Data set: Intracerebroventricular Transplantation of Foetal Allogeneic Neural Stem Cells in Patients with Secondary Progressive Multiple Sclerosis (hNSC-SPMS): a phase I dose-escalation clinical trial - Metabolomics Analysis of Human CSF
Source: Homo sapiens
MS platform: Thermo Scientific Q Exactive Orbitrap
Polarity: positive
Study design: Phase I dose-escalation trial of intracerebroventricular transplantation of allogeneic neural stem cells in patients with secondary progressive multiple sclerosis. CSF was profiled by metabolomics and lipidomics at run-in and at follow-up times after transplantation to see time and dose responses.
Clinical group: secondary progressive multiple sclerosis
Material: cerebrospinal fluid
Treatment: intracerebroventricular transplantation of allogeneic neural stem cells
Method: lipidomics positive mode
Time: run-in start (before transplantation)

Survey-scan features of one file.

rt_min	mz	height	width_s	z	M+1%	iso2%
1.92	178.476	9.8e4	9	-	-	-
1.92	171.031	9.6e4	6	-	-	-
1.92	345.101	7.2e4	9	-	-	-
1.92	234.007	6.9e4	7	-	-	-
1.92	148.065	6.5e4	25	-	-	-
1.94	535.199	2.1e5	6	-	-	-
1.94	709.148	1.5e5	5	-	-	-
1.94	181.071	1.2e5	6	-	-	-
1.94	170.117	1.1e5	76	-	-	-
1.94	357.300	1.0e5	9	-	-	-
1.94	463.409	9.5e4	7	-	-	-
1.94	335.294	6.8e4	9	-	-	-
1.94	193.016	5.6e4	10	-	-	-
1.96	410.374	2.2e5	7	-	-	-
1.96	745.217	2.1e5	9	-	-	-
1.96	374.302	1.4e5	11	-	-	-
1.96	324.986	1.1e5	10	-	-	-
1.96	438.379	1.1e5	9	-	-	-
1.96	545.080	8.1e4	20	-	-	-
1.96	526.432	7.3e4	11	-	-	-
1.96	303.077	5.2e4	25	-	-	-
1.98	487.167	2.6e5	4	1	45	-
1.98	605.178	2.5e5	4	-	-	-
1.98	326.965	2.4e5	7	-	-	-
1.98	561.097	2.3e5	6	-	-	-
1.98	487.147	2.1e5	4	-	-	-
1.98	523.069	1.7e5	5	-	-	-
1.98	344.977	1.6e5	6	-	-	-
1.98	616.121	1.6e5	9	-	-	-
2.00	449.079	2.6e5	12	1	45	24
2.00	263.237	2.4e5	9	-	-	-
2.00	420.153	2.3e5	6	-	-	-
2.00	531.274	1.6e5	6	-	-	-
2.00	471.060	1.3e5	7	-	-	-
2.00	334.311	1.1e5	6	-	-	-
2.00	361.007	7.0e4	7	-	-	-
2.00	245.226	6.3e4	5	-	-	-
2.00	332.119	4.4e4	10	-	-	-
2.02	589.327	2.6e5	7	-	-	-
2.04	655.132	2.1e5	4	-	-	-
2.08	563.090	1.4e5	5	-	-	-
2.08	341.305	1.2e5	10	-	-	-
2.08	496.420	7.3e4	7	-	-	-
2.08	264.171	5.7e4	7	-	-	-
2.10	387.310	2.7e5	7	-	-	-
2.10	542.102	9.4e4	7	-	-	-
2.10	452.394	7.1e4	15	-	-	-
2.10	485.272	6.8e4	7	-	-	-
2.13	674.462	1.2e5	6	-	-	-
2.13	297.278	6.9e4	7	-	-	-
2.13	418.222	6.4e4	10	-	-	-
2.15	573.147	2.2e5	5	-	-	-
2.15	724.408	2.0e5	6	-	-	-
2.15	412.389	1.9e5	9	-	-	-
2.15	319.299	1.2e5	6	-	-	-
2.15	779.212	1.0e5	7	-	-	-
2.15	597.114	9.5e4	27	-	-	-
2.15	479.392	6.4e4	10	-	-	-
2.15	167.048	6.2e4	17	-	-	-
2.15	261.148	6.1e4	9	-	-	-
2.15	299.257	5.5e4	7	-	-	-
2.15	203.087	4.5e4	7	-	-	-
2.17	281.042	2.1e5	7	-	-	-
2.17	207.027	1.8e5	6	-	-	-
2.17	267.998	1.8e5	6	-	-	-
2.17	226.064	1.6e5	5	-	-	-
2.17	370.898	1.6e5	15	1	26	-
2.17	610.239	1.4e5	10	1	48	-
2.17	619.140	1.3e5	9	-	-	-
2.17	612.217	1.2e5	7	-	-	-
2.17	563.165	1.1e5	10	-	-	-
2.17	370.355	9.4e4	9	-	-	-
2.17	329.035	9.1e4	6	-	-	-
2.17	555.541	8.0e4	6	-	-	-
2.17	285.027	7.6e4	14	-	-	-
2.17	244.103	7.2e4	84	-	-	-
2.17	227.045	6.4e4	9	-	-	-
2.17	288.079	5.4e4	9	-	-	-
2.17	327.147	5.1e4	10	-	-	-
2.19	265.252	2.2e5	10	-	-	-
2.19	475.002	2.1e5	7	-	-	-
2.19	580.105	2.0e5	7	-	-	-
2.19	554.543	1.1e5	9	-	-	-
2.19	553.820	8.7e4	9	-	-	-
2.19	303.077	4.9e4	11	-	-	-
2.21	371.315	2.6e5	12	1	26	-
2.21	304.261	1.3e5	11	-	-	-
2.21	507.065	1.2e5	4	-	-	-
2.21	247.242	1.1e5	6	-	-	-
2.21	435.257	8.9e4	7	-	-	-
2.21	415.270	5.9e4	10	-	-	-
2.23	572.148	9.6e4	7	-	-	-
2.23	480.389	7.7e4	9	-	-	-
2.25	644.188	9.4e4	7	-	-	-
2.25	697.093	7.2e4	12	-	-	-
2.25	489.055	5.0e4	22	-	-	-
2.27	522.204	1.8e5	7	-	-	-
2.27	374.080	1.1e5	7	-	-	-
2.27	521.117	7.3e4	25	-	-	-
2.29	238.078	1.7e5	6	-	-	-
2.29	360.323	1.7e5	5	-	-	-
2.29	228.196	1.6e5	12	-	-	-
2.29	545.080	1.5e5	9	-	-	-
2.29	239.076	1.5e5	7	-	-	-
2.29	181.071	1.4e5	6	-	-	-
2.29	163.061	9.2e4	11	-	-	-
2.29	308.294	6.0e4	9	-	-	-
2.29	357.300	5.5e4	5	-	-	-
2.31	688.160	2.1e5	6	1	61	-
2.31	379.282	8.3e4	6	-	-	-
2.31	271.227	3.4e4	14	-	-	-
2.33	401.075	2.4e5	10	1	34	-
2.33	561.098	2.3e5	7	-	-	-
2.33	947.235	1.9e5	4	1	89	79
2.33	382.044	1.8e5	7	-	-	-
2.33	567.117	1.7e5	5	-	-	-
2.33	344.976	1.6e5	7	-	-	-
2.33	491.125	1.6e5	6	-	-	-
2.33	475.185	1.6e5	7	-	-	-
2.33	627.162	1.2e5	7	-	-	-
2.33	709.146	1.1e5	9	1	67	50
2.33	433.065	1.1e5	9	-	-	-
2.33	419.085	9.7e4	10	-	-	-
2.33	361.007	6.4e4	10	-	-	-
2.33	563.098	4.6e4	6	-	-	-
2.35	326.964	2.5e5	7	-	-	-
2.35	695.095	1.8e5	10	1	71	-
2.35	415.341	1.6e5	6	-	-	-
2.35	433.047	1.5e5	7	-	-	-
2.35	655.102	1.0e5	9	-	-	-
2.35	433.084	1.0e5	9	-	-	-
2.35	324.986	8.9e4	14	-	-	-
2.35	342.998	6.4e4	5	-	-	-
2.35	450.165	4.8e4	6	-	-	-
2.35	449.080	4.0e4	9	-	-	-
2.37	627.757	1.4e5	7	-	-	-
2.37	698.273	1.2e5	7	-	-	-
2.37	392.109	7.2e4	9	-	-	-
2.37	363.253	4.9e4	7	-	-	-
2.37	610.182	4.1e4	7	-	-	-
2.39	242.073	2.3e5	6	-	-	-
2.39	781.186	1.9e5	5	1	70	-
2.39	334.310	1.3e5	9	-	-	-
2.39	628.627	5.9e4	7	-	-	-
2.41	433.331	3.2e4	9	-	-	-
2.43	552.446	6.5e4	5	-	-	-
2.43	185.086	5.1e4	67	-	-	-
2.43	412.094	3.0e4	32	-	-	-
2.46	381.297	1.8e5	6	-	-	-
2.48	655.168	5.9e4	6	-	-	-
2.48	619.097	4.4e4	9	-	-	-
2.48	438.379	3.0e4	139	-	-	-
2.50	551.165	2.4e5	5	1	44	-
2.50	596.224	1.5e5	8	1	58	-
2.50	589.121	7.7e4	5	-	-	-
2.50	181.071	5.3e4	8	-	-	-
2.50	228.160	4.8e4	67	-	-	-
2.50	563.164	4.4e4	6	-	-	-
2.50	241.216	3.2e4	77	-	-	-
2.50	279.232	3.0e4	28	-	-	-
2.50	169.134	2.9e4	55	-	-	-
2.52	475.003	2.7e5	6	1	38	-
2.52	579.105	2.5e5	9	-	-	-
2.52	673.196	2.2e5	5	-	-	-
2.52	716.228	1.9e5	8	1	58	-
2.52	447.347	1.5e5	9	1	36	-
2.52	354.285	1.5e5	27	-	-	-
2.52	491.035	1.4e5	6	-	-	-
2.52	651.102	1.3e5	6	-	-	-
2.52	507.157	1.2e5	8	1	29	-
2.52	579.196	1.1e5	6	-	-	-
2.52	567.124	8.0e4	8	-	-	-
2.52	581.103	7.6e4	8	-	-	-
2.52	695.138	7.3e4	6	-	-	-
2.52	700.252	6.0e4	5	-	-	-
2.52	506.106	5.3e4	8	-	-	-
2.52	639.161	5.0e4	5	-	-	-
2.52	251.201	3.4e4	44	-	-	-
2.52	273.167	3.3e4	49	-	-	-
2.52	261.131	2.5e4	68	-	-	-
2.52	148.133	2.4e4	31	-	-	-
2.54	563.074	2.7e5	8	1	45	37
2.54	429.240	1.7e5	10	1	28	-
2.54	850.251	1.4e5	4	-	-	-
2.54	851.251	1.4e5	4	-	-	-
2.54	507.066	1.1e5	6	-	-	-
2.54	436.342	1.0e5	14	-	-	-
2.54	261.148	8.7e4	10	-	-	-
2.54	251.128	8.5e4	13	-	-	-
2.54	171.149	8.2e4	19	-	-	-
2.54	651.144	6.1e4	6	-	-	-
2.54	492.405	5.7e4	9	-	-	-
2.54	464.373	5.3e4	5	-	-	-
2.54	269.211	4.5e4	81	-	-	-
2.54	841.158	4.5e4	8	1	67	-
2.54	190.050	3.9e4	6	-	-	-
2.54	154.098	2.8e4	64	-	-	-
2.56	730.245	2.0e5	6	1	73	53
2.56	685.186	1.9e5	8	-	-	-
2.56	686.186	1.6e5	8	-	-	-
